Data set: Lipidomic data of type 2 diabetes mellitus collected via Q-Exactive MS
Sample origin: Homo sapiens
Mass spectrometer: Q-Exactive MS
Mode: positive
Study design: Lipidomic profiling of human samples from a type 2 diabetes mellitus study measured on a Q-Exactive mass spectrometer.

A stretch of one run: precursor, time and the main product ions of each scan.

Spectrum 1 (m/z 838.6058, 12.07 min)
781.552|25
780.553|154
185.077|29
184.073|1000
125.000|82
86.097|173
60.082|43

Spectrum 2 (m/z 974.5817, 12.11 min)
781.556|57
780.552|279
185.077|21
184.073|1000
125.000|98
86.097|171

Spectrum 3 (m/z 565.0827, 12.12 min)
372.061|34
371.054|685
353.043|29
329.007|108
310.996|71
268.949|66
196.039|32
195.036|1000
184.856|33
159.015|35
134.979|22
133.086|33
118.983|39
116.968|581
89.060|81

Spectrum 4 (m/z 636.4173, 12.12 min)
442.389|1000
366.373|577
298.310|232
280.299|207
195.036|502
165.099|44
142.122|393
136.068|37
116.968|385
99.081|73
73.066|70
70.066|85
60.045|91
59.061|38

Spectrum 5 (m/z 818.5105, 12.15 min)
759.432|42
185.077|36
184.073|1000
162.956|46
125.000|129
86.097|281

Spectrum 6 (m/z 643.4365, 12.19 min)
584.960|20
450.406|31
449.405|255
247.124|22
217.018|1000
196.039|81
195.036|265
116.968|195
73.029|27

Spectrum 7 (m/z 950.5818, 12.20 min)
757.554|42
756.553|256
184.073|1000
125.000|92
86.097|158

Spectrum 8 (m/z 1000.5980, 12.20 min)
807.571|63
806.568|318
805.550|28
184.073|1000
146.981|32
125.000|103
86.097|169

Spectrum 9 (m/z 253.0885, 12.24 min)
242.856|25
211.030|35
195.036|490
193.003|91
188.064|28
168.984|493
150.956|47
132.963|306
126.937|108
116.968|716
108.927|741
98.984|29
92.021|115
69.071|28
59.061|1000

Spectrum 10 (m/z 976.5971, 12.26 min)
783.571|52
782.568|262
185.077|21
184.073|1000
125.000|96
86.097|166

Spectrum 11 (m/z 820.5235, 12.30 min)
820.521|889
762.446|63
761.446|354
641.089|48
200.099|37
198.089|175
184.073|1000
162.955|511
139.015|42
125.000|118
123.017|31
86.097|771
81.070|41
71.997|32
71.074|54
69.919|30
59.047|29

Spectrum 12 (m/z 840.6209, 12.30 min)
783.571|27
782.568|138
625.519|80
339.290|27
184.073|1000
125.000|75
102.055|35
95.086|21
86.097|152
60.082|25

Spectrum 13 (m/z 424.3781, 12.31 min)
424.377|665
385.251|73
364.356|126
283.318|91
282.315|1000
225.864|75
145.036|60
133.046|70
68.974|54
59.041|62
57.070|81

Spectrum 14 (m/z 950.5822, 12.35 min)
757.556|49
756.553|253
184.073|1000
125.000|92
86.097|158

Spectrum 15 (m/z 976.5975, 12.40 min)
783.571|48
782.568|280
184.073|1000
125.000|98
86.097|166

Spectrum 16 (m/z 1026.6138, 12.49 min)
833.584|61
832.583|318
184.073|1000
125.000|111
98.985|22
86.097|207

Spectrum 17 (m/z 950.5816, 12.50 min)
757.557|51
756.553|282
184.073|1000
125.000|85
86.097|156

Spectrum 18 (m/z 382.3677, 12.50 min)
382.367|749
327.342|30
326.341|452
308.332|142
283.317|76
282.315|1000
92.022|56
71.086|27
70.066|240
69.070|28
58.066|21
57.071|24
57.034|379

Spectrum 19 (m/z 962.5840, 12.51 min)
769.554|49
768.552|293
184.073|1000
125.000|96
92.022|27
86.097|178

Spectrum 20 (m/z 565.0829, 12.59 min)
372.058|34
371.054|688
353.042|27
329.007|96
310.996|54
268.949|68
196.039|29
195.036|1000
192.897|23
184.856|36
159.015|31
134.979|23
133.086|25
118.984|46
116.968|596
89.060|43

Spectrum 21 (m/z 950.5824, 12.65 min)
757.556|36
756.552|263
184.073|1000
125.000|81
86.097|143

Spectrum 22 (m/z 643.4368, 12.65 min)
450.411|25
449.406|208
217.018|1000
196.040|32
195.036|237
116.968|217
92.024|34

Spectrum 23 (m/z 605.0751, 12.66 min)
411.045|84
217.018|1000
92.021|107

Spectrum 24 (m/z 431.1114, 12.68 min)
237.083|778
195.036|938
166.094|25
165.090|101
152.989|20
134.978|86
116.968|1000
92.023|69
85.065|24

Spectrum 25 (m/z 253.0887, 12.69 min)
211.031|52
195.036|541
193.002|43
168.984|321
150.956|26
132.963|140
126.937|76
116.968|548
108.927|479
92.020|76
59.061|1000

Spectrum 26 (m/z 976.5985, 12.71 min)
783.571|45
782.568|288
184.073|1000
125.000|105
86.097|149

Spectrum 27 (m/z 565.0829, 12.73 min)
372.058|32
371.054|636
353.042|30
329.007|91
310.997|55
268.950|62
196.039|25
195.036|1000
192.897|25
184.856|26
159.015|34
134.978|20
133.086|20
118.984|42
116.968|604
89.060|55

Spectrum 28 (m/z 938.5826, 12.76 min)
745.556|41
744.553|243
184.073|1000
125.000|75
86.097|156

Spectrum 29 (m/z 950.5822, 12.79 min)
757.556|46
756.553|271
184.073|1000
125.000|92
86.097|149

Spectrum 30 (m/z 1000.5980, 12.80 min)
807.571|57
806.568|282
184.073|1000
125.000|108
86.097|186

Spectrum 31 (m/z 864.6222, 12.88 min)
807.573|44
806.569|180
185.077|20
184.073|1000
125.000|86
86.097|153
60.082|27

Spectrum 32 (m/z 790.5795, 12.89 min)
790.575|97
184.073|1000
125.000|106
86.097|187
60.081|30

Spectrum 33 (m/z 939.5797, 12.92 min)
745.553|102
744.555|148
185.077|54
184.073|1000
125.000|78
86.097|162

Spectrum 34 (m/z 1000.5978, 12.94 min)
807.571|61
806.568|289
184.073|1000
125.000|109
86.097|182

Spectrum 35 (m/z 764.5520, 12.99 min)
764.558|104
623.502|20
184.073|1000
125.000|98
86.097|193
60.082|35

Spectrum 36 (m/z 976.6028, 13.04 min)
783.573|54
782.568|296
184.073|1000
125.000|96
86.097|176

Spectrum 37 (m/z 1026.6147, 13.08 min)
833.585|63
832.584|290
185.076|23
184.073|1000
125.000|97
86.097|177

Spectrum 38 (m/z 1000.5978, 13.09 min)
807.571|64
806.568|286
184.073|1000
125.000|109
86.097|178

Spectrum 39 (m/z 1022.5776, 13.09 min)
829.552|215
828.550|1000
769.479|119
646.484|55
645.483|393
645.385|20
623.502|50
184.073|48
146.981|448
105.070|21
95.086|24
92.063|48
91.055|45
86.097|281
81.070|25
71.074|25

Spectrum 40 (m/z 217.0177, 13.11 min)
217.018|1000
155.070|109
134.978|70
130.032|323
116.968|129
116.053|55
92.021|544
74.097|127
